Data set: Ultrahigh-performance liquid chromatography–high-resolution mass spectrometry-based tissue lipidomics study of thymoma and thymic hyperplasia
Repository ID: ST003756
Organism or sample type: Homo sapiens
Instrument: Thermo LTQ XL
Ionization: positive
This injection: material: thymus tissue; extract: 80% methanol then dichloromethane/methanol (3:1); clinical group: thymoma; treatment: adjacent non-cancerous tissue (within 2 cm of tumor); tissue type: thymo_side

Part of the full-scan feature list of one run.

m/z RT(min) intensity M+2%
839.562 8.06 2.3e4 -
743.594 8.06 1.7e4 -
386.762 8.06 9.3e3 -
863.634 8.06 8.5e3 -
735.312 8.06 7.7e3 -
723.512 8.06 7.0e3 -
429.531 8.08 1.1e4 -
733.569 8.08 8.5e3 -
735.407 8.08 7.8e3 -
701.557 8.08 7.4e3 -
734.504 8.09 6.2e4 -
735.633 8.09 3.0e4 -
734.824 8.09 1.4e4 -
754.044 8.09 8.7e3 -
735.398 8.09 7.9e3 -
495.235 8.09 7.8e3 -
198.193 8.09 7.0e3 -
735.036 8.09 6.2e3 -
175.134 8.09 5.2e3 -
735.535 8.11 5.7e4 -
183.645 8.11 3.4e4 -
742.590 8.11 2.6e4 -
735.490 8.11 1.8e4 -
744.606 8.11 1.8e4 -
735.442 8.11 1.7e4 -
780.587 8.11 1.7e4 -
722.511 8.11 1.5e4 -
735.471 8.11 1.4e4 -
1117.908 8.11 1.3e4 -
818.520 8.11 1.3e4 -
734.358 8.11 1.2e4 -
734.312 8.11 1.2e4 -
735.671 8.11 1.1e4 -
734.237 8.11 1.1e4 -
734.332 8.11 1.0e4 -
734.875 8.11 9.7e3 -
183.770 8.11 9.6e3 -
735.147 8.11 8.2e3 -
682.512 8.11 7.8e3 -
735.090 8.11 6.6e3 -
734.921 8.11 5.5e3 -
772.523 8.12 2.9e4 -
703.538 8.12 2.6e4 -
700.555 8.12 2.4e4 -
731.635 8.12 1.9e4 -
735.658 8.12 1.4e4 -
734.322 8.12 1.2e4 -
734.300 8.12 1.1e4 -
746.061 8.12 1.1e4 -
734.914 8.12 8.5e3 -
801.568 8.12 8.1e3 -
731.664 8.12 6.5e3 -
802.543 8.12 6.3e3 -
429.373 8.12 6.2e3 -
244.191 8.12 6.1e3 -
793.613 8.12 5.6e3 -
142.026 8.12 5.5e3 -
735.544 8.14 6.9e4 -
700.504 8.14 2.1e4 -
700.562 8.14 1.7e4 -
753.584 8.14 1.3e4 -
735.663 8.14 1.2e4 -
734.862 8.14 1.2e4 -
734.893 8.14 1.0e4 -
822.543 8.14 8.1e3 -
734.511 8.15 6.3e4 15
734.492 8.15 3.4e4 -
798.599 8.15 3.2e4 -
734.462 8.15 2.5e4 -
183.896 8.15 1.6e4 -
734.288 8.15 1.1e4 -
384.360 8.15 7.9e3 -
819.523 8.15 7.3e3 -
728.825 8.15 6.0e3 -
182.905 8.15 5.7e3 -
734.643 8.17 5.3e4 -
734.417 8.17 2.1e4 -
734.758 8.17 1.4e4 -
734.803 8.17 1.1e4 -
734.350 8.17 1.0e4 -
735.295 8.17 8.1e3 -
850.536 8.18 1.2e4 -
966.458 8.18 1.1e4 -
611.184 8.18 9.6e3 -
734.978 8.18 7.3e3 -
734.634 8.20 4.3e4 -
738.580 8.20 2.2e4 -
400.271 8.20 8.3e3 -
283.742 8.21 5.2e4 -
198.113 8.21 4.1e4 -
735.518 8.21 2.0e4 -
761.684 8.21 1.7e4 -
760.408 8.21 1.6e4 -
799.921 8.21 1.6e4 -
186.855 8.21 1.5e4 -
730.541 8.21 1.4e4 -
700.508 8.21 1.3e4 -
760.332 8.21 1.2e4 -
759.068 8.21 1.0e4 -
198.032 8.21 9.5e3 -
1144.942 8.21 8.9e3 -
198.194 8.21 7.8e3 -
763.336 8.21 7.5e3 -
890.654 8.21 7.4e3 -
186.983 8.21 6.7e3 -
199.982 8.23 2.9e4 -
760.888 8.23 1.5e4 -
565.537 8.23 1.4e4 -
760.913 8.23 1.3e4 -
1143.922 8.23 1.0e4 -
766.548 8.23 8.8e3 -
186.977 8.23 6.5e3 -
760.726 8.24 2.6e4 -
761.700 8.24 1.8e4 -
760.792 8.24 1.7e4 -
273.494 8.24 1.7e4 -
760.878 8.24 1.3e4 -
760.254 8.24 1.2e4 -
779.557 8.24 1.2e4 -
845.539 8.24 1.1e4 -
760.274 8.24 1.1e4 -
754.534 8.24 9.9e3 -
766.714 8.24 8.6e3 -
746.568 8.24 6.1e3 -
682.519 8.24 5.2e3 -
198.116 8.26 4.0e4 -
761.651 8.26 3.1e4 -
761.498 8.26 2.3e4 -
760.805 8.26 2.0e4 -
190.399 8.26 2.0e4 -
876.552 8.26 1.9e4 -
760.374 8.26 1.7e4 -
768.568 8.26 1.6e4 -
760.846 8.26 1.4e4 -
771.574 8.26 1.4e4 -
760.949 8.26 1.4e4 -
828.560 8.26 9.6e3 -
818.569 8.26 9.2e3 -
798.540 8.27 3.6e4 -
564.535 8.27 3.0e4 -
966.475 8.27 1.6e4 -
760.901 8.27 1.3e4 -
241.621 8.27 9.3e3 -
726.523 8.27 7.1e3 -
734.608 8.29 5.9e4 -
190.149 8.29 4.3e4 -
760.893 8.29 1.6e4 -
760.239 8.29 1.2e4 -
768.606 8.29 1.2e4 -
760.977 8.29 1.2e4 -
760.321 8.29 9.9e3 -
760.294 8.29 8.1e3 -
753.076 8.29 5.6e3 -
760.482 8.30 4.0e4 -
760.695 8.30 3.5e4 -
760.465 8.30 2.9e4 -
811.554 8.30 2.3e4 -
760.830 8.30 1.9e4 -
761.437 8.30 1.6e4 -
761.420 8.30 1.5e4 -
760.338 8.30 1.5e4 -
763.030 8.30 1.4e4 -
190.274 8.30 1.2e4 -
399.770 8.30 1.2e4 -
761.388 8.30 1.1e4 -
768.216 8.30 5.5e3 -
810.533 8.32 3.6e4 -
810.661 8.32 3.5e4 -
760.711 8.32 3.1e4 -
761.667 8.32 2.1e4 -
761.463 8.32 1.5e4 -
760.355 8.32 1.4e4 -
760.347 8.32 1.3e4 -
760.286 8.32 1.3e4 -
724.546 8.32 1.1e4 -
804.565 8.32 1.1e4 -
315.579 8.32 8.1e3 -
424.777 8.32 6.9e3 -
196.371 8.32 6.4e3 -
196.383 8.32 5.5e3 -
767.539 8.32 5.3e3 -
832.580 8.33 5.0e4 -
760.474 8.33 3.9e4 -
810.522 8.33 3.4e4 -
810.476 8.33 2.5e4 -
760.436 8.33 2.3e4 -
848.555 8.33 2.2e4 -
760.425 8.33 1.9e4 -
760.815 8.33 1.4e4 -
761.742 8.33 1.3e4 -
844.536 8.33 1.3e4 -
196.252 8.33 1.3e4 -
810.766 8.33 1.3e4 -
966.454 8.33 1.2e4 -
202.904 8.33 1.1e4 -
926.566 8.33 9.3e3 -
717.528 8.33 9.2e3 -
760.956 8.33 8.9e3 -
230.175 8.33 6.7e3 -
283.450 8.33 6.4e3 -
811.631 8.35 5.6e4 -
761.514 8.35 2.3e4 -
761.445 8.35 1.2e4 -
761.726 8.35 1.2e4 -
761.731 8.35 1.1e4 -
225.149 8.35 6.3e3 -
760.493 8.36 4.1e4 -
760.680 8.36 3.9e4 -
783.637 8.36 2.5e4 -
202.653 8.36 2.3e4 -
734.527 8.36 1.8e4 -
811.677 8.36 1.7e4 -
812.647 8.36 1.4e4 -
760.806 8.36 9.6e3 -
120.044 8.36 6.3e3 -
786.551 8.38 1.7e4 -
797.085 8.38 1.3e4 -
932.620 8.38 1.2e4 -
706.575 8.38 1.1e4 -
238.095 8.38 8.2e3 -
761.786 8.38 7.9e3 -
706.593 8.38 7.7e3 -
793.590 8.38 6.1e3 -
849.559 8.39 1.0e4 -
810.753 8.39 9.6e3 -
814.625 8.39 8.6e3 -
794.569 8.41 3.9e4 -
810.662 8.41 3.5e4 -
429.544 8.41 1.5e4 -
839.623 8.41 1.3e4 -
338.331 8.41 1.2e4 -
524.803 8.41 6.2e3 -
810.838 8.41 5.5e3 -
810.676 8.42 2.8e4 -
738.543 8.42 2.7e4 -
655.469 8.42 1.9e4 -
761.527 8.42 1.8e4 -
452.482 8.42 1.5e4 -
784.640 8.42 1.3e4 -
786.669 8.42 1.2e4 -
760.389 8.42 1.2e4 -
933.624 8.42 9.7e3 -
760.372 8.42 7.5e3 -
315.584 8.42 5.9e3 -
640.498 8.42 5.7e3 -
810.465 8.44 1.3e4 -
663.574 8.44 7.7e3 -
787.578 8.45 2.1e4 -
810.705 8.45 1.8e4 -
810.493 8.45 1.2e4 -
384.356 8.45 1.2e4 -
634.557 8.45 8.7e3 -
618.543 8.45 8.3e3 -
720.556 8.45 7.4e3 -
802.572 8.45 6.1e3 -
114.091 8.45 5.7e3 -
786.521 8.47 1.2e4 -
824.554 8.47 9.0e3 -
656.473 8.47 8.4e3 -
637.549 8.47 6.8e3 -
275.212 8.47 5.4e3 -
608.524 8.48 3.4e4 -
760.655 8.48 3.1e4 -
199.983 8.48 2.4e4 -
662.571 8.48 2.2e4 -
810.677 8.48 2.1e4 -
639.495 8.48 1.4e4 -
743.542 8.48 1.2e4 -
142.026 8.48 9.8e3 -
231.117 8.48 7.0e3 -
242.175 8.48 6.5e3 -
110.060 8.48 6.4e3 -
184.073 8.48 6.2e3 -
436.341 8.48 6.1e3 -
551.301 8.48 5.8e3 -
190.910 8.48 5.5e3 -
796.621 8.50 3.9e4 12
735.548 8.50 1.7e4 -
906.607 8.50 1.6e4 -
799.918 8.50 1.2e4 -
746.570 8.50 1.0e4 -
195.123 8.50 9.5e3 -
241.621 8.50 7.7e3 -
332.331 8.50 7.1e3 -
339.334 8.50 6.8e3 -
763.529 8.50 5.9e3 -
315.587 8.50 5.3e3 -
809.652 8.51 2.0e4 -
429.548 8.51 1.1e4 -
189.097 8.51 8.3e3 -
104.107 8.51 7.7e3 -
757.556 8.53 1.7e4 -
783.608 8.53 8.8e3 -
734.474 8.53 8.6e3 -
710.518 8.53 5.9e3 -
1117.912 8.53 5.3e3 -
812.542 8.54 4.0e4 -
734.681 8.54 7.2e3 -
735.514 8.54 6.9e3 -
773.528 8.54 6.0e3 -
424.777 8.54 5.8e3 -
560.501 8.56 1.4e4 -
818.603 8.56 1.3e4 -
734.660 8.56 1.0e4 -
443.395 8.56 9.3e3 -
703.536 8.56 8.8e3 -
734.456 8.56 7.9e3 -
199.976 8.56 6.9e3 -
789.667 8.56 6.8e3 -
115.123 8.56 5.7e3 -
944.540 8.56 5.6e3 -
760.855 8.56 5.4e3 -
368.425 8.56 5.3e3 -
756.590 8.57 2.8e4 -
760.541 8.57 2.5e4 -
862.630 8.57 1.7e4 -
761.644 8.57 1.3e4 -
144.102 8.57 7.0e3 -
318.300 8.57 6.4e3 -
734.447 8.57 6.1e3 -
767.686 8.59 1.8e4 -
583.577 8.59 1.4e4 -
384.335 8.59 1.1e4 -
734.479 8.59 1.0e4 -
761.664 8.59 8.3e3 -
429.416 8.59 5.3e3 -
782.604 8.60 1.1e4 -
732.629 8.60 1.0e4 -
126.055 8.60 8.1e3 -
818.519 8.60 7.7e3 -
130.086 8.60 7.4e3 -
171.992 8.60 5.4e3 -
383.334 8.60 5.2e3 -
582.592 8.62 1.8e4 -
734.525 8.62 1.6e4 -
618.568 8.62 6.8e3 -
760.784 8.62 5.6e3 -
761.505 8.63 8.2e3 -
457.435 8.63 5.6e3 -
819.606 8.65 9.0e3 -
820.583 8.65 5.2e3 -
198.116 8.66 2.6e4 -
205.075 8.66 7.6e3 -
428.337 8.66 7.6e3 -
134.987 8.66 6.5e3 -
385.341 8.66 5.2e3 -
760.475 8.68 9.3e3 -
812.582 8.68 7.9e3 -
787.722 8.68 7.4e3 -
734.529 8.69 1.2e4 -
736.596 8.69 1.0e4 -
199.989 8.69 9.0e3 -
794.554 8.69 5.6e3 -
786.743 8.71 2.2e4 34
797.591 8.71 1.5e4 -
903.572 8.71 9.6e3 -
790.548 8.71 8.9e3 -
729.552 8.71 6.4e3 -
429.374 8.71 6.0e3 -
786.527 8.72 5.0e4 -
692.522 8.72 2.8e4 -
786.468 8.72 1.9e4 -
1169.938 8.72 1.6e4 -
786.861 8.72 1.4e4 -
786.277 8.72 1.3e4 -
786.893 8.72 1.0e4 -
787.788 8.72 1.0e4 -
786.254 8.72 8.8e3 -
786.906 8.72 6.4e3 -
283.548 8.72 5.2e3 -
199.985 8.74 2.1e4 -
806.075 8.74 1.1e4 -
786.956 8.74 1.0e4 -
413.279 8.74 9.3e3 -
761.662 8.74 8.4e3 -
786.129 8.74 8.0e3 -
280.163 8.74 7.4e3 -
172.133 8.74 6.0e3 -
786.166 8.74 5.6e3 -
760.539 8.75 1.8e4 -
787.757 8.75 1.4e4 -
785.089 8.75 1.2e4 -
786.321 8.75 1.0e4 -
196.778 8.75 1.0e4 -
786.851 8.75 1.0e4 -
193.360 8.75 7.9e3 -
452.481 8.75 7.8e3 -
824.554 8.77 3.4e4 -
787.538 8.77 3.4e4 -
760.526 8.77 2.4e4 -
787.663 8.77 2.3e4 -
199.982 8.77 1.9e4 -
196.903 8.77 1.7e4 -
786.924 8.77 1.3e4 -
810.533 8.77 1.0e4 -
942.560 8.77 9.9e3 -
760.454 8.77 6.4e3 -
196.653 8.78 3.3e4 -
810.640 8.78 2.2e4 -
902.568 8.78 2.0e4 -
